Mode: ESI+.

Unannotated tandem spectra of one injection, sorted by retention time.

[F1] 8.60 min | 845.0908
(845.0880 100)|(117.0918 28)|(841.5771 28)|
(99.0835 22)|(843.1028 20)|(255.1855 18)|
(843.5734 16)|(785.5396 15)|(87.0434 15)|
(115.0775 13)|(681.1586 12)|(843.5379 12)|
(81.0314 12)|(166.1211 12)|(515.3013 12)|
(233.1208 11)|(825.6845 11)|(741.2003 11)|
(89.0634 10)|(262.2036 10)|(165.0957 10)|
(278.2487 10)

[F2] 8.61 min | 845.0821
(845.0850 100)|(843.5704 29)|(841.5866 20)|
(205.1514 15)|(842.5970 14)|(175.1326 14)|
(166.1250 12)|(108.0912 12)|(291.2148 11)|
(198.1456 10)|(325.3295 9)|(842.1197 9)|
(262.1990 8)|(843.2416 8)|(255.1858 8)|
(481.3571 7)|(102.0639 7)|(233.1882 7)|
(264.1987 7)|(547.3787 7)|(758.9502 7)|
(842.0300 7)

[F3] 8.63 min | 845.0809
(845.0818 100)|(843.5749 11)|(396.4092 7)|
(841.5657 6)|(841.6234 6)|(842.5919 6)|
(411.2965 6)|(403.2524 5)|(648.6505 5)|
(291.2096 4)|(842.0975 4)|(87.0469 4)|
(118.0979 4)|(267.1667 4)|(204.1513 4)|
(749.4930 4)|(676.1891 4)|(631.9332 3)|
(397.8713 3)|(254.1879 3)|(737.5265 3)|
(321.0234 3)

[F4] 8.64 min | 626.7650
(623.0308 100)|(624.0332 88)|(541.0059 20)|
(245.9311 11)|(625.0302 10)|(308.2945 10)|
(329.9555 10)|(289.9388 9)|(394.9711 9)|
(332.9520 8)|(274.9349 7)|(542.0062 7)|
(331.9543 6)|(369.3423 6)|(282.2822 6)|
(352.9578 6)|(393.9717 6)|(101.0955 6)|
(334.9506 6)|(247.9345 6)|(622.0326 6)|
(243.9363 5)

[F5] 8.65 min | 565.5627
(565.5629 100)|(310.3111 74)|(282.2794 34)|
(562.5656 24)|(327.3315 23)|(281.2966 20)|
(302.2097 20)|(409.7611 20)|(563.3817 19)|
(311.3109 18)|(563.4313 18)|(563.5720 12)|
(371.2470 12)|(157.1156 12)|(400.7865 11)|
(429.2802 11)|(562.3815 11)|(175.1322 10)|
(207.0100 10)|(227.8034 10)|(231.0669 10)|
(177.1005 9)

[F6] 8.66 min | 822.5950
(819.6143 100)|(175.1315 37)|(117.0919 29)|
(820.6330 21)|(108.0855 21)|(115.0723 19)|
(819.5432 19)|(818.5900 19)|(233.1744 18)|
(227.2072 17)|(99.0771 14)|(418.3494 14)|
(819.7052 14)|(253.1483 14)|(804.1511 14)|
(377.2415 13)|(715.5118 13)|(820.5399 12)|
(151.1143 12)|(273.2034 12)|(395.9156 11)|
(765.5420 11)

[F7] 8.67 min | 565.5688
(310.3114 100)|(565.5714 75)|(282.2800 69)|
(311.3132 33)|(281.2950 22)|(563.4191 17)|
(309.3301 16)|(117.0926 15)|(371.2477 13)|
(300.3035 12)|(199.1281 10)|(327.3387 10)|
(563.3764 10)|(131.0789 10)|(516.4383 10)|
(325.1652 9)|(379.2294 9)|(532.5338 9)|
(175.1320 8)|(299.3474 8)|(198.0802 8)|
(302.7176 8)

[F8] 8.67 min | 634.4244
(634.4227 100)|(632.4373 26)|(211.0926 21)|
(108.0835 19)|(631.4399 16)|(175.1335 16)|
(618.0780 12)|(267.1960 11)|(631.4025 11)|
(564.9936 10)|(186.1193 9)|(487.1651 9)|
(375.2332 9)|(252.1657 9)|(413.2331 9)|
(422.8407 9)|(101.0955 8)|(465.3545 8)|
(591.0301 8)|(157.1167 8)|(353.2365 8)|
(421.3330 8)

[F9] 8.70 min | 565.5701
(565.5659 100)|(310.3103 72)|(282.2792 33)|
(299.3044 17)|(327.3373 15)|(562.5607 14)|
(283.2807 14)|(281.2961 10)|(311.3152 10)|
(177.1197 9)|(437.2803 9)|(282.2352 8)|
(309.3241 8)|(130.0978 7)|(563.4304 7)|
(101.0964 7)|(563.5705 6)|(447.2759 6)|
(194.1586 6)|(235.1720 6)|(562.3676 6)|
(562.8876 6)

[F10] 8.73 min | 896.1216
(896.1086 100)|(894.6073 46)|(175.1270 21)|
(117.0899 19)|(285.0707 17)|(728.9873 17)|
(563.3828 16)|(271.6985 14)|(595.3953 14)|
(843.7251 14)|(892.6772 14)|(894.5070 14)|
(355.2786 13)|(569.3442 13)|(894.2736 13)|
(341.2808 12)|(460.1008 12)|(249.2184 12)|
(229.1418 11)|(609.3728 11)|(628.5527 11)|
(559.2852 11)

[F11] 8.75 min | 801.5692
(801.5761 100)|(635.4612 12)|(637.4716 12)|
(211.0965 12)|(798.5441 12)|(465.3777 10)|
(797.5620 8)|(185.1089 8)|(799.5954 7)|
(101.0976 7)|(797.8105 7)|(798.6097 7)|
(418.2934 7)|(702.9587 7)|(254.1823 7)|
(286.8148 7)|(329.9599 7)|(87.0430 6)|
(657.4590 6)|(746.1576 6)|(638.4810 6)|
(745.3812 6)

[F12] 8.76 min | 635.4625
(635.4656 100)|(633.4469 72)|(211.0923 62)|
(618.4575 19)|(408.2386 16)|(632.4506 15)|
(617.4692 14)|(619.4698 14)|(441.3306 12)|
(456.3156 11)|(589.3501 10)|(378.3159 10)|
(214.1354 10)|(285.1977 9)|(397.3807 9)|
(155.1110 9)|(313.1212 9)|(454.3083 9)|
(186.1240 8)|(360.9319 8)|(190.9036 8)|
(255.1586 7)

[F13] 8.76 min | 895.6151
(895.6158 100)|(891.6602 11)|(892.6050 7)|
(743.2184 7)|(413.2046 7)|(893.1285 7)|
(665.4590 7)|(362.2436 6)|(186.1257 6)|
(679.3618 6)|(101.0953 6)|(861.7264 6)|
(147.1179 5)|(642.0964 5)|(323.0815 5)|
(723.6012 5)|(176.1299 5)|(277.0349 5)|
(199.0971 4)|(568.3322 4)|(626.5147 4)|
(450.2202 4)

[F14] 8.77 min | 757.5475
(757.5422 100)|(755.9621 7)|(279.2663 6)|
(465.3694 6)|(329.2160 5)|(754.6066 5)|
(333.1679 5)|(387.9765 5)|(433.2816 5)|
(755.5673 5)|(157.1058 5)|(183.0562 5)|
(702.8400 5)|(755.4940 5)|(753.5553 4)|
(101.0980 4)|(205.1133 4)|(310.2688 4)|
(408.3522 4)|(558.3470 4)|(653.1809 4)|
(133.1037 4)

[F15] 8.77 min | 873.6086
(117.0899 100)|(349.2633 70)|(871.6410 70)|
(389.2653 67)|(284.7159 64)|(482.3015 49)|
(761.1758 49)|(871.1323 48)|(792.9939 45)|
(637.4648 44)|(870.5877 42)|(197.1447 41)|
(134.0909 40)|(215.1618 40)|(727.9879 40)|
(820.1110 40)|(871.6014 40)|(485.3512 38)|
(515.0413 38)|(814.5243 38)|(871.8930 38)|
(421.9551 37)

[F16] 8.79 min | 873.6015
(873.5996 100)|(871.6239 16)|(137.1080 11)|
(871.1138 10)|(869.6201 8)|(871.5704 7)|
(395.2258 5)|(469.3562 5)|(644.4529 5)|
(801.1630 5)|(262.7085 5)|(870.1083 5)|
(233.1696 5)|(331.2681 5)|(870.6732 5)|
(476.3362 4)|(679.4449 4)|(621.4324 4)|
(677.4516 4)|(353.2378 4)|(505.3613 4)|
(345.0307 4)

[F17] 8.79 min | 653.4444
(653.4354 100)|(651.4258 48)|(651.4687 26)|
(650.4413 21)|(282.2714 19)|(234.8269 18)|
(108.0862 17)|(337.2338 17)|(633.4540 17)|
(233.1733 16)|(555.3846 15)|(248.1860 15)|
(487.3502 14)|(179.1188 14)|(453.4011 13)|
(650.1228 13)|(99.0787 13)|(323.1067 13)|
(392.2398 13)|(89.0585 12)|(330.1942 12)|
(453.2749 12)

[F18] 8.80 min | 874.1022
(874.1028 100)|(872.5991 18)|(175.1420 12)|
(117.0934 11)|(330.7323 8)|(871.1125 8)|
(869.8868 7)|(300.2134 7)|(255.1913 7)|
(247.8417 6)|(482.8036 6)|(871.6045 6)|
(447.2841 6)|(679.4618 6)|(832.7280 6)|
(445.3323 5)|(796.5389 5)|(824.2168 5)|
(264.1809 5)|(184.8879 5)|(564.3940 5)|
(578.6631 5)

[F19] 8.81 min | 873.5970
(873.6021 100)|(871.6379 8)|(291.2136 7)|
(175.1339 5)|(117.0909 4)|(573.3929 4)|
(869.6672 4)|(866.3148 4)|(118.0929 3)|
(176.1415 3)|(602.9137 3)|(407.2935 3)|
(195.8039 3)|(613.4329 3)|(871.5808 3)|
(302.1985 3)|(835.7805 3)|(621.4354 3)|
(219.1475 3)|(285.9362 3)|(664.3641 3)|
(166.1265 2)

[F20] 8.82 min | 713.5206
(713.5151 100)|(711.4633 13)|(711.5184 11)|
(312.3247 9)|(133.0834 9)|(422.2114 9)|
(468.3022 8)|(323.1822 8)|(435.8754 7)|
(697.1486 7)|(273.1942 6)|(447.1895 6)|
(548.3444 6)|(511.1686 6)|(522.7898 6)|
(553.3465 6)|(266.9191 6)|(394.3310 6)|
(662.4565 6)|(155.0061 6)|(399.2579 6)|
(678.4313 6)

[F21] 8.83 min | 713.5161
(713.5210 100)|(711.5295 10)|(193.1267 8)|
(101.0964 6)|(711.4839 6)|(710.5719 5)|
(175.1315 5)|(269.2032 4)|(325.2149 4)|
(692.2231 4)|(710.0062 4)|(286.2008 4)|
(351.2750 4)|(679.4640 4)|(281.2245 4)|
(336.2266 4)|(546.6365 4)|(710.8367 4)|
(99.0847 4)|(457.2876 4)|(676.7816 4)|
(350.3108 4)

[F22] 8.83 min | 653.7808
(653.7760 100)|(651.4934 21)|(117.0917 19)|
(166.1282 17)|(115.0755 17)|(463.2854 16)|
(609.3088 16)|(325.8853 14)|(174.1298 13)|
(108.0987 13)|(452.1301 12)|(411.3590 12)|
(648.8152 12)|(108.0812 11)|(197.0991 11)|
(429.3094 11)|(650.9212 11)|(447.2894 11)|
(195.1499 10)|(411.4267 10)|(191.1311 10)|
(372.2745 10)

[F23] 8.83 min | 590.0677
(587.5473 100)|(588.5542 63)|(590.0599 61)|
(273.1877 17)|(587.3127 11)|(307.1104 10)|
(215.1501 9)|(234.8363 9)|(553.1569 9)|
(115.0748 8)|(346.1337 8)|(310.3516 8)|
(108.0832 8)|(247.8272 8)|(221.1539 8)|
(232.1139 8)|(340.3304 7)|(205.1842 7)|
(333.3011 7)|(175.1330 6)|(418.2466 6)|
(303.0880 6)

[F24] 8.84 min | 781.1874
(781.1864 100)|(779.5986 9)|(447.1175 9)|
(373.1129 9)|(361.0287 8)|(778.2260 8)|
(206.1440 7)|(355.0662 7)|(777.4543 7)|
(372.1029 7)|(361.2747 7)|(777.5416 7)|
(779.5094 7)|(225.0438 7)|(359.0289 6)|
(375.0820 6)|(777.3893 6)|(778.6399 6)|
(357.0656 6)|(143.1047 6)|(215.1483 5)|
(447.3015 5)

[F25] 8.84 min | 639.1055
(639.1030 100)|(637.5081 15)|(243.1544 12)|
(637.4468 12)|(115.0780 11)|(133.0861 11)|
(101.0959 10)|(630.8313 10)|(81.0501 10)|
(247.8204 10)|(369.3266 10)|(544.2694 10)|
(633.3566 9)|(185.1196 9)|(211.0960 9)|
(636.4866 9)|(108.0833 9)|(191.8947 9)|
(124.0752 8)|(635.4899 8)|(85.1007 8)|
(243.2065 8)

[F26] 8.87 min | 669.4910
(669.4905 100)|(166.1294 12)|(667.4413 11)|
(667.9553 10)|(137.1038 7)|(400.8924 6)|
(372.2395 6)|(196.1368 6)|(253.1452 6)|
(661.1472 6)|(666.5006 6)|(667.5241 6)|
(261.1683 5)|(305.8655 5)|(444.3368 5)|
(666.4542 5)|(493.3950 5)|(199.0975 5)|
(328.7710 5)|(525.3539 5)|(666.1188 5)|
(184.0708 5)

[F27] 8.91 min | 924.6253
(924.6292 100)|(922.0104 48)|(175.1311 17)|
(789.9995 14)|(922.6586 14)|(922.9560 12)|
(565.9580 11)|(841.0396 11)|(393.3531 11)|
(137.1080 10)|(921.4830 10)|(654.4404 10)|
(452.7441 10)|(826.5678 10)|(921.3835 10)|
(378.2782 9)|(560.2401 9)|(882.9878 9)|
(283.1503 9)|(867.5960 9)|(923.0248 9)|
(133.0848 8)

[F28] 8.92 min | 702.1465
(117.0920 100)|(698.5131 92)|(198.9785 70)|
(313.1998 66)|(325.2234 64)|(700.4789 62)|
(382.1254 57)|(467.7981 56)|(700.1461 56)|
(137.1050 54)|(187.1491 54)|(256.9928 54)|
(302.1996 54)|(460.7820 54)|(166.1266 52)|
(699.1669 48)|(700.5406 48)|(272.1226 46)|
(353.2242 44)|(359.0494 44)|(417.2216 44)|
(476.8902 44)

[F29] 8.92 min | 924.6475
(922.0098 100)|(923.0113 33)|(506.3329 29)|
(842.1888 26)|(419.7483 24)|(811.5358 23)|
(595.1083 22)|(322.9516 20)|(368.3236 20)|
(401.1735 20)|(765.8455 20)|(550.2873 18)|
(922.8223 18)|(839.0853 17)|(109.1001 16)|
(195.1155 16)|(117.0897 15)|(175.1287 15)|
(195.1492 15)|(202.8958 15)|(331.2375 14)|
(504.3284 14)

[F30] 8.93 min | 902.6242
(902.6210 100)|(175.1357 17)|(473.2682 13)|
(389.1761 12)|(726.5477 12)|(622.4464 12)|
(320.2397 12)|(387.2190 11)|(419.2418 11)|
(173.0746 11)|(503.3837 11)|(316.7047 10)|
(224.1737 10)|(757.4858 10)|(663.4369 9)|
(213.0001 8)|(298.1459 8)|(702.4205 8)|
(898.5718 8)|(85.1000 8)|(221.0942 8)|
(285.1122 8)

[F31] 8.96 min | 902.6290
(902.6219 100)|(108.0913 11)|(345.1954 8)|
(291.2131 8)|(226.1640 8)|(259.1675 8)|
(757.5316 8)|(117.0890 7)|(663.4328 7)|
(900.5089 7)|(297.1360 7)|(605.5358 7)|
(309.1996 7)|(389.2521 6)|(293.2144 6)|
(121.0724 6)|(175.1276 6)|(222.1417 6)|
(477.3587 6)|(632.3574 6)|(825.5534 6)|
(349.7554 6)

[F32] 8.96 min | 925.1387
(925.1362 100)|(922.0081 53)|(923.6002 19)|
(923.0063 16)|(173.0609 15)|(867.6148 13)|
(922.5827 13)|(333.2056 12)|(321.9324 11)|
(594.5950 11)|(789.8437 11)|(508.9828 10)|
(588.3442 9)|(913.6030 9)|(922.6619 9)|
(922.7790 9)|(921.5785 8)|(923.1094 8)|
(650.4581 8)|(585.1267 7)|(759.9763 7)|
(827.9013 7)

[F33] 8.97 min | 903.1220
(903.1254 100)|(900.1497 13)|(901.6138 11)|
(900.6292 10)|(137.1062 6)|(853.5879 6)|
(249.1417 5)|(900.0385 5)|(675.5104 5)|
(159.1278 5)|(288.1864 5)|(397.8263 4)|
(521.2900 4)|(597.4713 4)|(641.9330 4)|
(901.5125 4)|(563.3850 4)|(709.4398 4)|
(901.1499 4)|(465.2020 4)|(834.7974 4)|
(898.6087 4)

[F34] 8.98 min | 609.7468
(609.7485 100)|(607.5944 15)|(607.4379 14)|
(115.0773 13)|(565.6837 13)|(361.1739 12)|
(235.1643 11)|(279.2565 11)|(244.1626 11)|
(101.0776 10)|(438.2862 9)|(169.2001 9)|
(493.7965 9)|(157.1190 9)|(489.2948 9)|
(606.3976 9)|(117.0924 8)|(154.0964 8)|
(233.1702 8)|(527.3586 8)|(607.3609 8)|
(210.8120 8)

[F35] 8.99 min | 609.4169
(609.4141 100)|(606.5980 16)|(302.7101 14)|
(103.0766 13)|(215.1555 13)|(166.1188 12)|
(99.0821 12)|(309.3357 12)|(607.0681 11)|
(117.0913 11)|(325.3280 11)|(332.9916 11)|
(607.5174 11)|(325.2023 10)|(246.0699 9)|
(261.1518 9)|(443.1249 9)|(504.5453 9)|
(565.5880 9)|(603.9053 9)|(606.3322 9)|
(326.3145 9)

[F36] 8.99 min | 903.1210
(903.1251 100)|(217.1785 8)|(115.0749 8)|
(325.2284 8)|(900.6298 7)|(430.9189 6)|
(253.1958 6)|(900.0806 6)|(224.1691 5)|
(360.2516 5)|(866.5798 5)|(206.8753 5)|
(331.7268 5)|(636.8323 5)|(892.6566 5)|
(133.0871 5)|(464.0035 5)|(737.4932 5)|
(274.1421 4)|(389.2697 4)|(513.2491 4)|
(606.2731 4)

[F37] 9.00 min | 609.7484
(609.7437 100)|(607.4052 18)|(101.0933 17)|
(215.1443 16)|(606.8780 15)|(606.6058 14)|
(305.8715 13)|(332.2186 12)|(166.1216 11)|
(556.0417 11)|(247.8347 10)|(588.5352 10)|
(175.1246 9)|(117.0877 9)|(305.0176 9)|
(99.1176 9)|(195.8004 9)|(293.8736 8)|
(605.8547 8)|(112.0185 8)|(343.7659 8)|
(606.4276 8)

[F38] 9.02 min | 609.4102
(609.4105 100)|(607.4371 20)|(282.2770 18)|
(375.2435 17)|(240.8417 17)|(570.6742 17)|
(550.6594 16)|(606.5947 14)|(607.4015 14)|
(137.1010 13)|(343.1976 13)|(208.1456 13)|
(566.5499 12)|(142.0946 12)|(175.1376 11)|
(193.1093 10)|(83.0877 9)|(108.0843 9)|
(135.0033 9)|(448.7748 9)|(217.1761 9)|
(310.3339 9)

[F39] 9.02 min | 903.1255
(903.1276 100)|(899.6149 7)|(784.8390 6)|
(900.1307 5)|(447.3008 4)|(284.2105 4)|
(233.1811 4)|(117.9585 4)|(759.0560 4)|
(887.3571 4)|(900.2994 4)|(899.7473 4)|
(189.0175 3)|(261.1181 3)|(287.1955 3)|
(415.1825 3)|(867.2651 3)|(900.6180 3)|
(305.2132 3)|(308.2736 3)|(735.1467 3)|
(899.6788 3)

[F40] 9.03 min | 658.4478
(658.4506 100)|(108.0862 27)|(401.2344 16)|
(81.0285 14)|(201.1278 14)|(117.0888 12)|
(166.1292 12)|(233.1213 12)|(197.0751 12)|
(323.7022 12)|(223.0959 11)|(486.3145 11)|
(267.1806 11)|(165.0979 10)|(638.0067 10)|
(137.1029 10)|(201.0985 10)|(197.1073 9)|
(87.0448 9)|(187.1493 9)|(247.8260 9)|
(467.3091 9)

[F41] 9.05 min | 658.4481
(658.4456 100)|(197.1187 14)|(544.8781 13)|
(655.4543 13)|(233.1726 12)|(341.2968 11)|
(401.2386 10)|(656.5264 10)|(137.1110 9)|
(503.3074 9)|(655.5040 9)|(205.0810 9)|
(291.1913 9)|(331.1907 9)|(540.8588 9)|
(85.1017 9)|(273.1873 9)|(655.3080 9)|
(196.1483 8)|(388.2400 8)|(403.2432 8)|
(235.1209 8)

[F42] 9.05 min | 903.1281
(903.1299 100)|(253.2112 7)|(363.0443 5)|
(749.6163 5)|(191.1050 5)|(282.7209 5)|
(269.1982 5)|(766.9639 5)|(702.9661 5)|
(221.0866 4)|(317.2165 4)|(734.4860 4)|
(397.3718 4)|(447.3722 4)|(638.3632 4)|
(886.0923 4)|(463.3404 4)|(683.0130 4)|
(546.3870 4)|(688.3580 4)|(777.9988 4)|
(891.6113 4)

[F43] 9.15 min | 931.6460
(931.6475 100)|(929.6573 19)|(927.6691 12)|
(928.2322 9)|(927.8946 9)|(929.6183 9)|
(559.3530 8)|(583.9822 8)|(200.9518 8)|
(279.1613 7)|(339.2499 7)|(551.0657 7)|
(738.0658 7)|(434.9165 7)|(380.1939 7)|
(768.0311 7)|(426.2724 6)|(894.6354 6)|
(189.0493 6)|(292.2070 6)|(321.2249 6)|
(769.3810 6)

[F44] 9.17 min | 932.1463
(932.1473 100)|(166.0988 9)|(284.8177 9)|
(337.1166 9)|(176.9835 8)|(629.0849 8)|
(291.2155 7)|(346.1274 7)|(668.4778 7)|
(331.7336 7)|(688.4807 7)|(195.1500 6)|
(676.5077 6)|(683.9647 6)|(759.5469 6)|
(311.7402 6)|(314.2190 6)|(895.1078 6)|
(930.2180 6)|(390.8709 6)|(447.2891 6)|
(914.0128 6)

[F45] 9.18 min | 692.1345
(692.1325 100)|(117.0923 20)|(689.5159 15)|
(190.9028 13)|(690.4921 13)|(265.1800 13)|
(233.1805 11)|(339.2617 10)|(89.0609 10)|
(195.1464 10)|(199.1295 10)|(637.4072 10)|
(688.4596 10)|(550.3495 9)|(107.0829 9)|
(185.0414 9)|(621.4180 9)|(87.0407 8)|
(171.7872 8)|(611.9077 8)|(282.2887 8)|
(355.1721 8)

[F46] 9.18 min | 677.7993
(677.7951 100)|(233.1760 38)|(339.2552 25)|
(675.6168 24)|(245.2778 17)|(674.4826 17)|
(675.5286 16)|(81.0363 15)|(166.1309 15)|
(117.0911 15)|(577.5322 15)|(301.1998 14)|
(87.0485 13)|(458.7954 13)|(178.8988 13)|
(500.3335 13)|(658.5753 13)|(661.4485 13)|
(101.0612 12)|(284.8206 12)|(298.2831 12)|
(101.0983 12)

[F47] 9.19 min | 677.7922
(677.7958 100)|(675.4249 13)|(108.0852 12)|
(101.0864 11)|(281.8597 11)|(304.2071 11)|
(589.8322 9)|(462.3275 9)|(117.0871 8)|
(432.1887 8)|(81.0690 8)|(301.6943 8)|
(101.0593 8)|(133.0892 8)|(224.1719 8)|
(576.3894 8)|(87.0419 8)|(243.1537 8)|
(624.1194 7)|(155.0738 7)|(157.1131 7)|
(236.1604 7)

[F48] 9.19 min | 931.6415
(931.6484 100)|(175.1312 16)|(209.0514 14)|
(764.5317 14)|(849.0620 14)|(284.7946 14)|
(363.2137 12)|(371.2726 12)|(233.1715 11)|
(345.2371 11)|(173.0691 11)|(247.8596 10)|
(273.2080 10)|(608.3217 10)|(927.5694 9)|
(115.0663 9)|(234.1770 9)|(268.1540 9)|
(342.2556 9)|(924.4764 9)|(929.6615 9)|
(686.4538 9)

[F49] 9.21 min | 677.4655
(677.4594 100)|(675.6079 21)|(621.4139 17)|
(215.1486 16)|(98.9832 14)|(675.4390 13)|
(137.1081 13)|(195.8038 13)|(598.2437 13)|
(81.0707 13)|(675.3530 13)|(218.1060 12)|
(671.3052 12)|(262.1985 11)|(273.1913 11)|
(446.2873 11)|(661.5164 11)|(205.1452 10)|
(373.2397 10)|(401.2372 10)|(447.2965 10)|
(471.2152 10)

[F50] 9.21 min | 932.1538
(932.1484 100)|(930.6377 10)|(929.6800 9)|
(821.8793 8)|(930.1761 7)|(909.6049 7)|
(153.1234 6)|(481.3851 6)|(791.3777 6)|
(929.1742 6)|(169.0826 5)|(184.9028 5)|
(195.0972 5)|(835.7692 5)|(888.6193 5)|
(227.1626 5)|(910.3784 5)|(589.1988 5)|
(850.0876 5)|(929.0966 5)|(746.5053 4)|
(343.2003 4)

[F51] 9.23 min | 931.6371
(931.6398 100)|(930.1026 16)|(874.5082 11)|
(928.6491 11)|(168.0353 9)|(255.1384 9)|
(844.5707 9)|(855.3158 9)|(101.0956 8)|
(830.5703 8)|(891.5139 8)|(361.7812 8)|
(469.3276 8)|(320.9160 7)|(765.0205 7)|
(928.1633 7)|(247.1008 7)|(443.0988 7)|
(873.3521 7)|(99.0820 7)|(162.9066 7)|
(643.0361 7)

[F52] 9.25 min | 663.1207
(663.1179 100)|(312.7262 54)|(661.4692 20)|
(186.1370 15)|(332.2387 15)|(496.8874 14)|
(101.0898 13)|(217.1668 13)|(161.1167 13)|
(203.1309 13)|(244.1681 13)|(390.2584 13)|
(442.2896 12)|(253.1888 12)|(253.8520 12)|
(297.0724 12)|(661.4218 12)|(115.0763 11)|
(243.1551 11)|(273.1934 11)|(452.7198 11)|
(237.1105 11)

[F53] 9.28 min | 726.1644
(726.1583 100)|(186.1241 39)|(108.0868 36)|
(117.0891 32)|(166.1274 28)|(190.9013 26)|
(722.5680 24)|(505.3363 23)|(167.0716 23)|
(196.0712 23)|(408.3714 23)|(723.5686 22)|
(723.8383 22)|(99.0818 20)|(157.1200 20)|
(264.1754 20)|(603.9144 20)|(438.2946 20)|
(450.3380 19)|(686.4520 19)|(286.8623 19)|
(722.7038 18)

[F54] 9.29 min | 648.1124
(648.1034 100)|(175.1309 53)|(645.6696 53)|
(166.1290 46)|(289.1997 35)|(190.9024 33)|
(222.1355 25)|(101.0783 24)|(274.8543 24)|
(101.1006 23)|(433.3934 23)|(505.3438 22)|
(630.4708 22)|(141.1263 22)|(157.1216 22)|
(233.1802 22)|(535.3771 22)|(633.8926 22)|
(137.0614 21)|(345.1997 21)|(108.0840 20)|
(247.8284 20)

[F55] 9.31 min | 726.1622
(722.7237 100)|(391.2274 88)|(223.1065 84)|
(627.4594 82)|(675.3055 82)|(683.1629 78)|
(685.4326 78)|(295.1795 71)|(101.1020 67)|
(438.2850 67)|(475.3304 67)|(687.4723 67)|
(500.3795 65)|(215.1481 61)|(436.2627 61)|
(712.7982 61)|(129.1084 59)|(437.7937 59)|
(157.1232 57)|(477.3072 55)|(115.0754 53)|
(124.0436 53)

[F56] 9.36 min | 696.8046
(696.8030 100)|(190.9010 36)|(693.4752 28)|
(329.1897 25)|(694.9733 22)|(512.6712 21)|
(526.7985 19)|(563.3821 18)|(478.2894 17)|
(179.1136 17)|(625.1226 17)|(694.4813 17)|
(157.0570 16)|(117.0931 15)|(315.8768 15)|
(679.6907 15)|(693.8159 15)|(77.0623 14)|
(693.9722 14)|(374.2476 13)|(435.2736 13)|
(465.2375 13)

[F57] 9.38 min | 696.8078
(696.8026 100)|(108.0870 16)|(190.9020 14)|
(204.1531 13)|(81.0712 13)|(117.0918 11)|
(215.1475 10)|(694.4758 9)|(200.1309 8)|
(693.5565 8)|(360.8175 8)|(317.9003 7)|
(115.0815 7)|(196.1372 7)|(243.1744 7)|
(260.1923 7)|(618.2077 7)|(310.8416 7)|
(680.0789 7)|(694.8090 7)|(676.6674 7)|
(350.2309 7)

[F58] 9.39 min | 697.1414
(697.1382 100)|(190.9014 15)|(175.1328 14)|
(166.1336 14)|(695.5551 10)|(233.1695 10)|
(389.2540 8)|(507.3380 7)|(409.0653 6)|
(695.1716 6)|(217.0558 6)|(359.0582 6)|
(657.4175 6)|(111.0077 6)|(115.0717 6)|
(137.1109 6)|(243.1567 6)|(294.2126 6)|
(292.2964 5)|(301.1479 5)|(302.2106 5)|
(223.8094 5)

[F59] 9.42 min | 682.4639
(682.4657 100)|(175.1334 32)|(273.1961 30)|
(679.4653 28)|(108.0879 24)|(569.3149 24)|
(424.1381 22)|(148.0414 21)|(330.1843 19)|
(284.8136 19)|(190.8977 18)|(262.8393 18)|
(233.1691 18)|(179.0730 17)|(447.2975 17)|
(670.4741 17)|(286.8638 17)|(310.2244 17)|
(83.0848 16)|(137.1075 16)|(155.1109 16)|
(265.1107 16)

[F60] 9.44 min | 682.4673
(682.4607 100)|(679.4512 30)|(108.0874 23)|
(314.6963 15)|(513.2562 15)|(175.1172 15)|
(255.1870 15)|(233.1757 14)|(291.2238 14)|
(401.1180 14)|(206.1461 13)|(357.2281 13)|
(137.1057 13)|(234.8301 13)|(285.8242 12)|
(219.1645 12)|(679.8344 12)|(173.0777 11)|
(390.3127 11)|(429.2734 11)|(511.7640 11)|
(283.2743 11)

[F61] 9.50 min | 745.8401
(745.8369 100)|(117.0875 13)|(275.8408 11)|
(471.3306 11)|(323.2029 10)|(115.0744 10)|
(441.3515 10)|(742.0186 9)|(580.9310 9)|
(710.4575 9)|(134.9605 9)|(161.1195 9)|
(561.3519 9)|(723.5013 8)|(742.5994 8)|
(175.1262 8)|(85.0659 8)|(101.0981 8)|
(611.8932 8)|(254.1818 7)|(275.1118 7)|
(313.2014 7)

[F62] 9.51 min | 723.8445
(137.1075 100)|(720.9919 85)|(311.2565 83)|
(548.0273 79)|(704.6750 77)|(557.0283 73)|
(495.8262 71)|(685.4587 71)|(101.0968 69)|
(664.4522 69)|(142.9435 67)|(177.1175 67)|
(291.2162 67)|(623.4240 67)|(720.7997 67)|
(627.4293 65)|(99.0825 63)|(133.0845 63)|
(158.1252 63)|(262.8389 63)|(485.3201 62)|
(720.0095 62)

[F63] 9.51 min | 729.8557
(726.4967 100)|(726.9921 55)|(727.5131 45)|
(115.0769 35)|(679.4778 26)|(726.8513 21)|
(565.4284 19)|(728.0157 18)|(273.1880 17)|
(550.6918 17)|(726.3688 16)|(533.8480 16)|
(195.0593 15)|(260.2263 15)|(117.0878 14)|
(438.7878 14)|(623.3888 14)|(461.2957 14)|
(712.3484 14)|(138.0282 13)|(184.8872 13)|
(195.1502 13)
